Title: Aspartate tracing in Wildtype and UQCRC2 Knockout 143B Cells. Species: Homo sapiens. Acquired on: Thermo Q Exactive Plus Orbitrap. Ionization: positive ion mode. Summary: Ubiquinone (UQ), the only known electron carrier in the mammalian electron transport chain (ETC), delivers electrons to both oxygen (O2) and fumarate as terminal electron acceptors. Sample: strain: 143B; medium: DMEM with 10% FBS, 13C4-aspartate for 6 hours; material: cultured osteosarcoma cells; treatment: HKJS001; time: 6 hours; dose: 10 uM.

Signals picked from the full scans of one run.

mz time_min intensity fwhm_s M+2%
184.086 8.76 1.8e6 10 -
184.156 8.76 8.0e5 18 -
216.063 8.76 2.5e5 16 -
367.138 8.79 9.1e7 16 2
185.070 8.79 3.0e6 20 -
102.055 8.79 2.4e6 6 -
104.107 8.79 2.0e6 14 -
428.108 8.79 4.1e5 20 -
184.073 8.81 8.1e8 18 1
84.045 8.81 9.3e6 7 -
125.000 8.81 6.2e6 18 -
550.204 8.81 2.2e6 13 -
159.076 8.81 5.4e5 4 -
140.011 8.81 3.7e5 20 -
86.097 8.83 4.1e6 18 -
98.984 8.83 3.7e6 16 -
166.062 8.83 4.8e5 17 -
339.107 8.83 4.5e5 10 -
263.054 8.83 2.5e5 30 -
184.059 8.86 1.5e6 14 -
184.049 8.86 1.4e6 13 -
184.097 8.86 1.2e6 7 -
184.154 8.86 9.1e5 9 -
184.100 8.86 8.7e5 13 -
184.065 8.88 4.9e6 18 -
427.105 8.88 2.1e6 21 -
395.160 8.88 1.9e6 26 -
578.226 8.88 3.6e5 16 -
378.123 8.88 3.3e5 17 -
130.050 8.91 2.4e7 7 -
151.070 8.91 1.9e6 17 -
106.050 8.91 7.1e5 23 -
156.042 8.91 2.6e5 20 -
110.071 8.93 1.1e6 9 -
389.120 8.93 6.4e5 14 -
149.057 8.93 2.6e5 11 -
148.060 8.95 6.0e7 17 1
84.045 8.95 1.3e7 13 4
171.149 8.95 7.2e6 14 -
102.055 8.95 4.6e6 13 4
206.055 8.95 2.4e6 16 -
133.060 8.95 7.1e5 17 -
131.034 8.95 3.0e5 10 -
74.097 8.98 6.7e6 6 -
100.112 8.98 1.4e6 24 -
222.029 8.98 6.5e5 13 -
115.087 8.98 3.1e5 13 -
353.095 8.98 2.6e5 17 -
262.050 9.00 4.8e6 37 -
159.076 9.02 7.4e6 10 -
176.103 9.02 5.6e6 13 -
134.045 9.02 1.4e6 6 -
113.071 9.02 6.8e5 14 -
156.077 9.05 3.9e6 7 -
110.071 9.05 1.5e6 12 -
151.096 9.05 6.2e5 273 -
162.076 9.05 4.4e5 13 -
198.085 9.05 2.9e5 10 -
116.071 9.05 2.6e5 21 -
171.149 9.07 7.6e6 13 -
428.036 9.07 6.4e5 16 -
330.072 9.07 5.5e5 16 -
156.077 9.12 3.9e6 7 -
138.058 9.12 1.2e6 13 -
88.040 9.12 8.1e5 10 -
74.024 9.12 2.6e5 13 -
147.076 9.14 3.4e6 26 -
134.045 9.14 3.2e6 12 3
116.034 9.14 4.8e5 14 -
91.050 9.14 3.2e5 13 -
113.107 9.17 1.4e6 26 -
86.097 9.17 5.0e5 26 -
132.077 9.22 3.0e5 17 -
216.014 9.22 2.8e5 16 -
212.043 9.24 6.2e6 14 1
423.078 9.24 3.5e5 10 -
608.088 9.29 9.6e5 17 6
245.113 9.29 9.3e5 17 -
204.086 9.29 8.1e5 17 -
138.055 9.29 5.3e5 19 -
88.076 9.31 8.5e6 22 -
74.097 9.31 8.1e6 23 -
171.149 9.31 7.8e6 57 -
123.055 9.31 3.3e6 88 -
276.118 9.31 3.8e5 23 -
215.153 9.36 3.7e5 6 -
88.076 9.46 8.3e6 15 -
74.097 9.46 7.9e6 7 -
277.139 9.46 9.4e5 15 -
231.097 9.46 3.4e5 20 -
146.165 9.56 1.1e6 12 -
234.077 9.56 4.7e5 16 -
250.050 9.56 3.5e5 12 -
82.014 9.56 2.8e5 38 -
110.071 9.58 1.1e6 12 -
74.097 9.60 7.5e6 7 -
88.076 9.65 8.7e6 19 -
114.091 9.70 7.1e5 20 -
123.055 9.73 3.5e6 20 -
98.984 9.82 1.6e6 233 -
